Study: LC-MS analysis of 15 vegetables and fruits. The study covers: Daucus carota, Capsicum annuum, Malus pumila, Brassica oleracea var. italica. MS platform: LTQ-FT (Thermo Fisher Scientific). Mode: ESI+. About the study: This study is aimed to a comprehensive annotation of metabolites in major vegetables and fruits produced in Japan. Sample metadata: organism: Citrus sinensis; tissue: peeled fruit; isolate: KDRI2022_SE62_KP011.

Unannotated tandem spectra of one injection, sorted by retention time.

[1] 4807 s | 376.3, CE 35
mz = np.array([151.0, 244.0, 295.5, 313.3, 319.4, 326.4, 327.4, 340.1, 341.3, 346.2, 348.0, 357.5, 358.4, 359.4])
intensity = np.array([14, 11, 11, 13, 15, 11, 100, 11, 18, 16, 22, 73, 50, 16])

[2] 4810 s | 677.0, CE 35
mz = np.array([296.2, 415.3, 503.6, 536.7, 543.4, 545.6, 619.3, 640.8, 646.0, 658.2, 658.8, 659.6, 661.4, 668.2])
intensity = np.array([33, 34, 35, 38, 31, 28, 34, 64, 28, 67, 33, 100, 30, 57])

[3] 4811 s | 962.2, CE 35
mz = np.array([485.5, 581.5, 599.5, 637.4, 649.8, 679.5, 716.4, 761.0, 770.4, 815.8, 904.6, 918.9, 943.0, 962.4])
intensity = np.array([20, 74, 27, 31, 36, 44, 18, 12, 23, 37, 23, 48, 100, 20])

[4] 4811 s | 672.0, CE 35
mz = np.array([295.2, 319.6, 335.2, 353.4, 427.5, 429.3, 491.0, 541.2, 567.2, 593.9, 635.1, 635.7, 653.3, 654.7])
intensity = np.array([59, 40, 40, 100, 45, 56, 56, 57, 68, 41, 38, 52, 66, 76])

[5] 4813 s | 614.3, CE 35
mz = np.array([349.5, 351.2, 365.6, 415.4, 433.0, 439.3, 475.0, 501.2, 568.2, 569.5, 578.7, 592.4, 595.5, 596.4])
intensity = np.array([41, 34, 29, 33, 33, 47, 49, 29, 47, 45, 42, 59, 100, 97])

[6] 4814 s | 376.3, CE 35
mz = np.array([237.0, 246.0, 305.6, 327.3, 328.3, 330.2, 331.3, 335.0, 340.6, 341.3, 357.6, 358.3, 359.3, 367.2])
intensity = np.array([19, 23, 27, 89, 36, 30, 18, 39, 35, 46, 55, 100, 30, 22])

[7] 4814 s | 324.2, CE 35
mz = np.array([212.0, 268.1])
intensity = np.array([4, 100])

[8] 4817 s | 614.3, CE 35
mz = np.array([384.4, 386.6, 396.7, 525.2, 526.6, 551.7, 555.8, 561.6, 565.2, 568.0, 578.1, 596.0, 597.4, 605.3])
intensity = np.array([18, 22, 29, 45, 17, 20, 30, 17, 28, 100, 28, 25, 51, 16])

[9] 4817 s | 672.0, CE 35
mz = np.array([401.0, 411.2, 415.3, 465.0, 481.2, 504.0, 564.2, 568.8, 625.8, 635.7, 636.8, 639.4, 653.2, 654.2])
intensity = np.array([25, 32, 23, 42, 24, 32, 26, 27, 27, 24, 31, 41, 100, 28])

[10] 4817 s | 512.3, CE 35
mz = np.array([196.6, 283.4, 287.3, 372.2, 411.1, 413.6, 424.6, 437.2, 452.4, 454.4, 491.2, 494.0, 494.8, 498.2])
intensity = np.array([21, 24, 34, 21, 20, 23, 31, 38, 34, 27, 36, 77, 100, 26])

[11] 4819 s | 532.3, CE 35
mz = np.array([169.4, 170.8, 293.2, 412.1, 420.0, 460.0, 466.2, 469.6, 473.8, 474.8, 496.6, 514.4, 515.3, 523.4])
intensity = np.array([13, 10, 18, 12, 11, 15, 10, 21, 11, 17, 22, 100, 30, 24])

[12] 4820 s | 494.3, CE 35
mz = np.array([184.0, 476.4])
intensity = np.array([38, 100])

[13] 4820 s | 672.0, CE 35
mz = np.array([397.0, 463.4, 483.4, 499.8, 503.7, 523.4, 585.2, 592.1, 597.4, 626.4, 635.5, 636.2, 642.3, 653.7])
intensity = np.array([32, 35, 29, 56, 54, 32, 36, 31, 60, 51, 46, 31, 38, 100])

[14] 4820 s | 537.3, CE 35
mz = np.array([185.1, 203.1, 235.3, 259.2, 282.3, 305.4, 375.4, 377.4, 403.5, 449.5, 477.4, 491.0, 518.7, 519.4])
intensity = np.array([52, 100, 19, 46, 24, 29, 15, 24, 13, 37, 15, 16, 31, 70])

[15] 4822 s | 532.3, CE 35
mz = np.array([253.2, 312.1, 317.1, 353.2, 367.5, 402.2, 420.4, 474.1, 483.6, 486.3, 513.0, 514.2, 515.0, 523.7])
intensity = np.array([28, 38, 43, 91, 35, 40, 43, 52, 27, 38, 33, 100, 67, 28])

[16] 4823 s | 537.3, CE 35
mz = np.array([203.1, 211.0, 259.1, 299.4, 339.3, 365.1, 375.4, 376.3, 449.6, 475.6, 477.4, 501.8, 518.4, 519.6])
intensity = np.array([84, 19, 100, 12, 15, 20, 77, 18, 16, 13, 29, 19, 23, 47])

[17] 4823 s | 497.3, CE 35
mz = np.array([184.9, 243.3, 261.2, 303.2, 317.4, 327.3, 335.2, 351.4, 369.4, 377.2, 443.3, 461.3, 478.4, 479.3])
intensity = np.array([15, 14, 15, 13, 10, 23, 100, 28, 25, 12, 50, 35, 17, 73])

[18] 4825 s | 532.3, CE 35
mz = np.array([268.3, 279.6, 307.9, 335.4, 442.4, 458.3, 469.8, 487.4, 496.5, 497.4, 514.5, 515.7, 522.3, 522.9])
intensity = np.array([25, 17, 16, 18, 40, 25, 21, 28, 37, 41, 100, 33, 27, 33])

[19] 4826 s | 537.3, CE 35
mz = np.array([185.0, 203.0, 259.2, 279.3, 281.5, 375.4, 477.2, 479.2, 481.2, 491.1, 501.3, 510.3, 518.4, 519.5])
intensity = np.array([22, 100, 50, 6, 13, 60, 7, 11, 14, 16, 12, 9, 7, 39])

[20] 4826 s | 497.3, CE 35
mz = np.array([187.1, 243.2, 261.2, 303.4, 317.2, 327.3, 335.4, 351.4, 369.4, 387.2, 419.4, 443.4, 461.4, 479.3])
intensity = np.array([11, 13, 30, 10, 11, 13, 100, 20, 27, 10, 10, 43, 29, 63])

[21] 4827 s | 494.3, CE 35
mz = np.array([184.1, 476.3])
intensity = np.array([38, 100])

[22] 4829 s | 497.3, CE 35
mz = np.array([173.1, 243.2, 261.2, 315.3, 327.4, 333.2, 335.2, 351.3, 369.4, 425.3, 443.4, 461.3, 478.4, 479.4])
intensity = np.array([8, 12, 16, 11, 8, 8, 100, 15, 25, 9, 31, 25, 8, 51])

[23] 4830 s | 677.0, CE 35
mz = np.array([268.9, 307.2, 347.2, 381.2, 515.4, 587.3, 595.6, 603.4, 640.3, 641.2, 644.6, 652.0, 658.9, 668.0])
intensity = np.array([10, 11, 8, 8, 100, 17, 11, 7, 8, 7, 17, 7, 39, 18])

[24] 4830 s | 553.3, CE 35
mz = np.array([308.4, 317.3, 321.2, 349.4, 361.4, 403.3, 421.6, 443.2, 492.7, 495.5, 509.5, 517.5, 534.4, 535.3])
intensity = np.array([23, 23, 21, 21, 26, 23, 18, 24, 25, 17, 27, 18, 54, 100])

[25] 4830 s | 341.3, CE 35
mz = np.array([307.4, 324.4, 325.3])
intensity = np.array([6, 10, 100])

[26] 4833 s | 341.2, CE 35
mz = np.array([307.3, 325.2])
intensity = np.array([6, 100])

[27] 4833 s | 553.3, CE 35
mz = np.array([211.2, 275.1, 283.3, 317.3, 391.0, 416.9, 463.4, 465.1, 467.0, 469.1, 493.3, 495.4, 534.3, 535.5])
intensity = np.array([27, 38, 23, 27, 52, 24, 30, 45, 25, 31, 26, 33, 80, 100])

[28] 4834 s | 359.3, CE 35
mz = np.array([176.6, 247.2, 251.2, 255.1, 265.2, 269.2, 312.9, 323.3, 326.0, 327.3, 340.6, 341.3, 344.2, 345.0])
intensity = np.array([3, 4, 22, 3, 17, 10, 7, 4, 15, 4, 29, 100, 15, 4])

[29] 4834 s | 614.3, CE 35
mz = np.array([238.4, 289.1, 292.0, 380.9, 390.4, 440.6, 448.7, 452.1, 484.9, 555.3, 568.1, 579.2, 596.1, 596.9])
intensity = np.array([25, 29, 23, 29, 20, 20, 37, 23, 31, 22, 69, 38, 36, 100])

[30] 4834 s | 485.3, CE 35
mz = np.array([148.9, 255.0, 297.3, 307.1, 353.1, 397.7, 407.5, 439.1, 449.2, 453.2, 454.5, 467.4, 468.3, 476.4])
intensity = np.array([32, 36, 33, 41, 39, 39, 45, 60, 39, 39, 57, 100, 29, 30])

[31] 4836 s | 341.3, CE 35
mz = np.array([307.2, 325.2])
intensity = np.array([5, 100])

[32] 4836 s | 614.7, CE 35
mz = np.array([233.2, 249.3, 324.3, 371.4, 403.2, 407.2, 465.7, 552.6, 555.3, 561.2, 567.9, 578.2, 596.3, 597.2])
intensity = np.array([35, 39, 29, 27, 29, 28, 48, 27, 40, 28, 59, 32, 100, 51])

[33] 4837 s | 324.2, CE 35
mz = np.array([212.1, 268.2])
intensity = np.array([4, 100])

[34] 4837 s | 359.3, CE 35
mz = np.array([247.3, 251.3, 265.3, 268.6, 271.1, 285.0, 286.1, 314.4, 315.4, 323.2, 326.2, 340.6, 341.3, 344.2])
intensity = np.array([6, 14, 14, 5, 9, 5, 5, 4, 7, 8, 17, 21, 100, 20])

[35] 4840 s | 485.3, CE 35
mz = np.array([197.3, 251.0, 279.0, 294.9, 325.8, 343.2, 355.1, 369.3, 393.3, 397.4, 411.2, 425.4, 453.3, 467.4])
intensity = np.array([27, 46, 19, 40, 42, 48, 29, 22, 26, 87, 40, 40, 23, 100])

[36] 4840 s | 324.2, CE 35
mz = np.array([268.1])
intensity = np.array([100])

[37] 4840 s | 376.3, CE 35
mz = np.array([237.1, 286.2, 302.2, 308.7, 314.3, 327.3, 330.3, 331.2, 332.2, 341.1, 342.5, 358.1, 359.2, 361.3])
intensity = np.array([28, 42, 23, 20, 20, 21, 36, 27, 37, 21, 27, 96, 100, 20])

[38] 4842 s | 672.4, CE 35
mz = np.array([312.5, 313.4, 330.9, 403.8, 419.4, 427.6, 492.6, 500.6, 582.3, 636.5, 637.5, 645.0, 650.7, 654.3])
intensity = np.array([37, 37, 48, 14, 14, 12, 40, 31, 31, 14, 25, 33, 15, 100])

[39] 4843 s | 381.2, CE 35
mz = np.array([308.3, 323.2, 363.3])
intensity = np.array([3, 5, 100])

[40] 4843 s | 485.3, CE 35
mz = np.array([309.2, 337.1, 348.8, 357.4, 368.7, 381.5, 398.2, 403.3, 410.9, 425.2, 435.6, 443.8, 466.8, 467.5])
intensity = np.array([33, 35, 33, 40, 30, 36, 42, 42, 48, 38, 100, 66, 46, 58])

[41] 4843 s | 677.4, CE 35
mz = np.array([515.4, 516.4])
intensity = np.array([100, 13])

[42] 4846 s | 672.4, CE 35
mz = np.array([323.0, 331.1, 458.9, 481.7, 492.1, 492.8, 505.7, 585.9, 591.7, 633.9, 636.5, 642.1, 653.5, 654.5])
intensity = np.array([10, 100, 10, 9, 29, 23, 13, 18, 9, 17, 24, 18, 30, 72])

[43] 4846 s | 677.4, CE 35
mz = np.array([515.4, 516.4])
intensity = np.array([100, 15])

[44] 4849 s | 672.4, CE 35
mz = np.array([331.2, 337.2, 341.3, 431.5, 432.4, 492.1, 492.8, 543.6, 554.9, 568.2, 638.4, 653.6, 654.3, 655.3])
intensity = np.array([75, 12, 9, 9, 10, 10, 13, 10, 26, 13, 12, 29, 100, 60])

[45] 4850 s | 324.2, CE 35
mz = np.array([212.0, 268.1])
intensity = np.array([3, 100])

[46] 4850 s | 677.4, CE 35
mz = np.array([515.4, 516.5])
intensity = np.array([100, 11])

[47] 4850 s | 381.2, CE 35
mz = np.array([308.2, 321.3, 323.2, 363.2])
intensity = np.array([6, 4, 4, 100])

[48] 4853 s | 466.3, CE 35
mz = np.array([272.6, 325.3, 405.2, 420.1, 437.3, 448.2, 456.6])
intensity = np.array([4, 52, 4, 3, 4, 100, 4])

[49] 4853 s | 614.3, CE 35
mz = np.array([311.2, 379.2, 439.4, 440.3, 447.2, 501.8, 556.4, 562.9, 568.7, 578.2, 579.2, 591.5, 596.3, 597.2])
intensity = np.array([10, 13, 12, 13, 10, 11, 23, 15, 18, 33, 14, 11, 100, 20])

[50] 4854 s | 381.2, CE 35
mz = np.array([323.3, 345.3, 363.2, 364.2])
intensity = np.array([5, 3, 100, 4])

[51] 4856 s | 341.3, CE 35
mz = np.array([307.3, 325.2])
intensity = np.array([6, 100])

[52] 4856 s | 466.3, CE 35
mz = np.array([263.1, 294.4, 325.3, 378.4, 405.6, 448.3, 449.1])
intensity = np.array([3, 8, 66, 6, 4, 100, 5])

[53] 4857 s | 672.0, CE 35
mz = np.array([281.3, 409.5, 439.0, 523.0, 539.4, 555.5, 583.4, 602.0, 623.4, 625.2, 627.5, 639.5, 653.3, 654.5])
intensity = np.array([26, 20, 24, 22, 24, 23, 33, 20, 25, 35, 25, 22, 100, 58])

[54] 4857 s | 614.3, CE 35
mz = np.array([220.8, 358.1, 360.8, 398.1, 540.6, 542.3, 559.4, 560.8, 567.8, 578.2, 579.1, 583.9, 596.3, 597.4])
intensity = np.array([26, 20, 24, 29, 28, 25, 26, 22, 29, 39, 23, 19, 100, 34])

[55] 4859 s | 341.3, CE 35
mz = np.array([307.2, 325.2])
intensity = np.array([7, 100])

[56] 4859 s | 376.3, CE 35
mz = np.array([224.1, 247.0, 250.2, 285.8, 308.4, 317.5, 330.1, 331.4, 340.0, 341.0, 353.0, 357.7, 358.5, 359.5])
intensity = np.array([17, 21, 26, 29, 17, 18, 17, 19, 24, 41, 25, 38, 100, 19])

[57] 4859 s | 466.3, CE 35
mz = np.array([298.0, 325.3, 367.3, 405.1, 408.4, 409.5, 444.0, 448.2])
intensity = np.array([4, 84, 3, 11, 5, 3, 5, 100])

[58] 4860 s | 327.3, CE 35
mz = np.array([129.0, 214.2, 228.1, 250.2, 282.3, 292.3, 310.2, 311.3])
intensity = np.array([4, 5, 4, 7, 4, 5, 100, 4])

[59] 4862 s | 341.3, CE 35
mz = np.array([307.3, 324.5, 325.2])
intensity = np.array([7, 12, 100])

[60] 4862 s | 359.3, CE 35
mz = np.array([209.2, 247.5, 251.2, 265.2, 313.3, 315.3, 316.4, 323.1, 326.0, 340.6, 341.3, 344.3, 345.0, 349.7])
intensity = np.array([5, 4, 20, 14, 4, 4, 4, 10, 11, 29, 100, 15, 5, 8])

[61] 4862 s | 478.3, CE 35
mz = np.array([263.3, 337.3, 417.1, 450.5, 460.3])
intensity = np.array([5, 84, 8, 3, 100])

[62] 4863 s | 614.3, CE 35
mz = np.array([279.1, 349.4, 381.3, 515.8, 526.4, 529.4, 554.7, 568.3, 572.5, 575.2, 579.2, 581.5, 596.6, 597.5])
intensity = np.array([25, 24, 27, 23, 36, 24, 27, 23, 32, 24, 23, 39, 100, 39])

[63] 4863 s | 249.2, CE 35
mz = np.array([95.0, 100.9, 109.0, 114.4, 115.0, 117.0, 172.9, 175.0, 176.6, 189.2, 191.1, 203.1, 207.0, 231.0])
intensity = np.array([3, 9, 4, 4, 24, 12, 100, 6, 4, 6, 3, 7, 5, 32])

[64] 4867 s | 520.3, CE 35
mz = np.array([184.0, 502.4])
intensity = np.array([100, 76])

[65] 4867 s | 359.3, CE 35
mz = np.array([251.1, 265.3, 285.2, 313.3, 315.2, 323.3, 326.2, 341.3, 344.2])
intensity = np.array([21, 5, 3, 3, 5, 7, 5, 100, 9])

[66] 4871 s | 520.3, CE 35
mz = np.array([184.0, 502.4])
intensity = np.array([100, 69])

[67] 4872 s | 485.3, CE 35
mz = np.array([249.3, 253.3, 255.2, 271.1, 341.3, 353.3, 355.2, 368.9, 369.5, 393.2, 425.3, 438.9, 466.7, 468.1])
intensity = np.array([37, 44, 33, 35, 34, 62, 26, 33, 37, 53, 43, 37, 100, 39])

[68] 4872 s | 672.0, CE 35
mz = np.array([273.0, 278.5, 279.1, 350.0, 467.3, 555.5, 567.3, 582.9, 613.5, 621.2, 635.0, 640.4, 653.3, 654.2])
intensity = np.array([16, 15, 18, 15, 24, 15, 43, 14, 20, 16, 38, 18, 100, 26])

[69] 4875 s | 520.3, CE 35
mz = np.array([184.0, 502.4])
intensity = np.array([100, 64])

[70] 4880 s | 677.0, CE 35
mz = np.array([373.3, 495.6, 505.9, 514.3, 515.4, 541.6, 559.5, 569.6, 589.6, 594.5, 602.3, 613.0, 640.8, 653.9])
intensity = np.array([34, 37, 58, 45, 34, 39, 54, 62, 35, 37, 39, 33, 55, 100])

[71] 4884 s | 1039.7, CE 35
mz = np.array([502.4, 520.4, 703.3, 980.5])
intensity = np.array([44, 100, 9, 4])

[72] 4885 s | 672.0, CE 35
mz = np.array([195.0, 335.3, 367.4, 390.4, 415.3, 423.1, 425.4, 459.0, 527.3, 549.7, 567.2, 607.3, 653.2, 654.2])
intensity = np.array([30, 31, 49, 31, 42, 34, 53, 40, 32, 41, 59, 40, 100, 95])

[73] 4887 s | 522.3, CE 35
mz = np.array([184.0, 185.0, 186.0, 502.4, 503.6, 504.4])
intensity = np.array([100, 42, 26, 4, 12, 89])

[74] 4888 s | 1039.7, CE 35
mz = np.array([502.4, 520.3, 534.3, 703.3])
intensity = np.array([29, 100, 10, 11])

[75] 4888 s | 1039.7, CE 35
mz = np.array([502.4, 503.6, 520.3, 521.4, 534.3, 703.3, 704.2, 980.3])
intensity = np.array([44, 12, 100, 29, 8, 14, 4, 5])

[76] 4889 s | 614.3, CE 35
mz = np.array([365.5, 435.0, 455.2, 458.0, 525.3, 526.4, 551.2, 554.3, 555.5, 576.4, 577.1, 578.1, 596.2, 597.4])
intensity = np.array([42, 52, 83, 48, 43, 51, 71, 100, 69, 46, 46, 69, 93, 61])

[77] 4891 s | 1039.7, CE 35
mz = np.array([502.4, 520.3, 534.4, 703.4])
intensity = np.array([38, 100, 5, 7])

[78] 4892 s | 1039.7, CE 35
mz = np.array([502.4, 503.4, 520.3, 521.3, 534.4, 703.3, 704.4])
intensity = np.array([52, 10, 100, 38, 9, 17, 7])

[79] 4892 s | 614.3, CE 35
mz = np.array([305.2, 322.5, 371.3, 423.7, 474.3, 484.5, 540.1, 573.4, 576.3, 578.2, 595.4, 596.2, 597.1, 598.4])
intensity = np.array([21, 21, 21, 25, 23, 29, 25, 31, 69, 65, 51, 100, 72, 22])

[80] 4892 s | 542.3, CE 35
mz = np.array([483.3])
intensity = np.array([100])

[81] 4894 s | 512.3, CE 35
mz = np.array([191.0, 349.3, 360.1, 375.1, 398.2, 454.0, 456.2, 460.8, 464.3, 465.8, 468.2, 471.0, 481.2, 494.3])
intensity = np.array([22, 47, 15, 44, 33, 56, 33, 100, 56, 14, 25, 42, 71, 43])

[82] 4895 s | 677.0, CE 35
mz = np.array([312.1, 322.1, 457.4, 459.4, 486.1, 523.6, 525.7, 548.4, 585.6, 588.9, 602.6, 620.7, 626.1, 658.4])
intensity = np.array([52, 100, 52, 40, 75, 44, 58, 47, 72, 62, 79, 50, 44, 82])

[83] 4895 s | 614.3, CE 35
mz = np.array([239.9, 368.0, 474.3, 491.4, 552.6, 556.3, 565.4, 568.3, 572.1, 576.3, 578.4, 582.0, 595.8, 596.9])
intensity = np.array([20, 31, 34, 20, 31, 21, 36, 42, 23, 28, 19, 33, 100, 48])

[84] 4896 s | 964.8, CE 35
mz = np.array([336.1, 378.4, 496.3, 634.4, 648.4, 705.7, 783.8, 817.1, 848.7, 879.7, 894.9, 914.1, 945.5, 946.7])
intensity = np.array([36, 38, 83, 40, 21, 43, 33, 24, 100, 45, 30, 100, 21, 44])

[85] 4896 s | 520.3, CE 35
mz = np.array([184.0, 502.4])
intensity = np.array([100, 61])

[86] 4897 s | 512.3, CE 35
mz = np.array([295.4, 349.3, 351.4, 375.1, 412.4, 425.1, 445.4, 449.6, 451.0, 454.6, 476.3, 493.6, 494.3, 496.5])
intensity = np.array([33, 28, 59, 28, 53, 33, 43, 32, 26, 23, 22, 41, 100, 88])

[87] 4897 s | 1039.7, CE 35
mz = np.array([502.3, 503.6, 520.3, 521.3, 534.3, 535.4, 678.7, 703.3, 704.4, 980.7])
intensity = np.array([38, 10, 100, 50, 7, 7, 3, 16, 8, 4])

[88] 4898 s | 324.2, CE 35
mz = np.array([268.1])
intensity = np.array([100])

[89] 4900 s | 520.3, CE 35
mz = np.array([184.1, 502.4])
intensity = np.array([100, 52])

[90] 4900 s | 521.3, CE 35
mz = np.array([184.0, 185.0, 502.4, 503.5])
intensity = np.array([100, 19, 21, 47])

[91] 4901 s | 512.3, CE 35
mz = np.array([280.2, 327.4, 392.2, 398.3, 402.5, 425.4, 448.7, 450.5, 452.0, 457.5, 466.5, 485.7, 494.2, 498.2])
intensity = np.array([22, 60, 22, 51, 24, 45, 100, 27, 46, 77, 29, 23, 30, 41])
